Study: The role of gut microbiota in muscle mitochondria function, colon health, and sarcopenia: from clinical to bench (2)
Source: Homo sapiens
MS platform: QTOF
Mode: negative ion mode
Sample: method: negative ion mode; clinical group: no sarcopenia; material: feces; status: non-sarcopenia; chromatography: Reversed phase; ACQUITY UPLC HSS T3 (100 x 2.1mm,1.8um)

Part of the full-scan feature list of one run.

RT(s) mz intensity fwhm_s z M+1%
75 281.886 1.7e3 4 - -
75 117.020 7.1e3 4 1 6
75 245.909 2.0e3 5 - -
75 94.031 1.7e3 4 - -
76 252.074 2.1e3 4 - -
78 267.073 4.6e3 3 1 12
78 288.072 2.3e3 5 - -
78 202.072 1.9e3 4 - -
80 327.130 1.5e3 4 - -
83 147.067 2.8e3 6 - -
85 96.961 4.9e4 216 - -
86 98.957 1.6e3 190 - -
87 202.072 3.3e3 6 - -
89 495.169 1.9e3 7 1 24
89 196.048 1.7e3 6 - -
89 180.053 1.6e3 6 - -
92 655.220 3.5e3 8 1 25
92 682.239 3.1e3 7 1 23
92 619.244 2.7e3 9 1 26
93 717.213 2.2e3 11 1 27
93 159.066 2.8e3 5 - -
94 189.040 1.6e3 8 - -
95 181.037 1.6e3 5 - -
96 188.093 1.9e3 29 - -
97 141.868 3.3e3 164 - -
97 143.865 2.2e3 164 - -
103 131.035 2.4e4 4 1 4
103 87.046 1.5e4 4 1 3
103 255.899 3.3e3 5 - -
103 291.876 3.0e3 5 - -
103 293.873 2.8e3 5 - -
103 113.025 1.5e3 5 - -
104 257.897 1.7e3 5 - -
104 117.056 2.0e3 4 - -
106 517.213 4.0e3 12 - -
106 555.161 2.0e3 13 1 26
106 493.168 5.8e3 12 1 19
107 520.187 7.6e3 12 1 17
108 164.072 2.6e4 3 1 8
108 682.239 2.2e3 10 1 26
108 655.220 2.1e3 12 1 32
108 147.046 1.7e3 4 - -
111 165.042 5.7e3 3 1 7
113 201.124 2.2e3 4 - -
115 240.051 1.8e3 6 - -
116 253.130 2.5e3 3 - -
116 283.039 1.5e3 6 - -
121 225.088 6.3e3 3 1 11
121 357.088 1.5e3 5 - -
121 144.045 2.4e3 6 1 18
121 158.082 1.5e3 3 - -
122 131.035 2.8e3 4 - -
122 87.045 1.7e3 4 - -
122 259.129 2.8e3 4 1 13
123 229.155 1.4e3 6 - -
123 218.103 1.1e4 3 1 8
123 321.065 2.6e3 5 1 15
123 353.037 1.5e3 7 - -
124 79.958 5.4e3 18 - -
125 161.082 2.4e3 5 - -
131 229.155 3.4e3 3 1 12
131 216.088 3.4e3 4 - -
134 253.119 3.5e3 3 1 14
135 142.033 1.7e3 4 - -
136 160.041 7.2e3 3 1 11
136 206.046 4.0e3 3 1 10
138 158.082 2.0e3 3 - -
138 254.067 3.1e3 4 - -
139 184.062 2.1e3 3 - -
139 195.053 6.4e4 3 1 5
139 211.047 2.7e3 3 - -
139 180.029 2.7e3 3 - -
141 208.114 4.4e3 3 1 14
143 203.083 3.8e3 3 1 10
144 229.155 1.7e3 4 - -
144 145.051 1.3e4 3 1 6
144 101.061 3.0e3 3 - -
144 83.051 2.1e3 3 - -
145 131.071 6.0e3 3 1 7
146 198.033 3.2e3 3 - -
147 269.066 2.6e3 3 - -
148 165.056 6.8e3 6 1 11
152 144.045 1.9e3 4 - -
152 143.071 1.5e3 6 - -
155 404.219 7.1e3 5 1 19
156 324.023 2.1e3 3 1 15
161 257.139 5.9e3 3 1 13
161 243.033 2.3e3 3 - -
162 157.087 1.2e4 3 1 7
163 295.130 1.5e4 2 1 13
165 255.124 3.7e3 3 1 11
165 178.054 1.5e3 4 - -
166 243.171 1.9e3 8 - -
169 433.113 2.6e3 3 1 23
171 138.056 1.5e3 3 - -
172 571.184 2.0e3 3 1 22
176 215.083 3.1e3 3 1 16
176 178.087 2.2e3 3 - -
177 206.046 3.9e3 3 1 10
179 172.098 1.7e3 3 - -
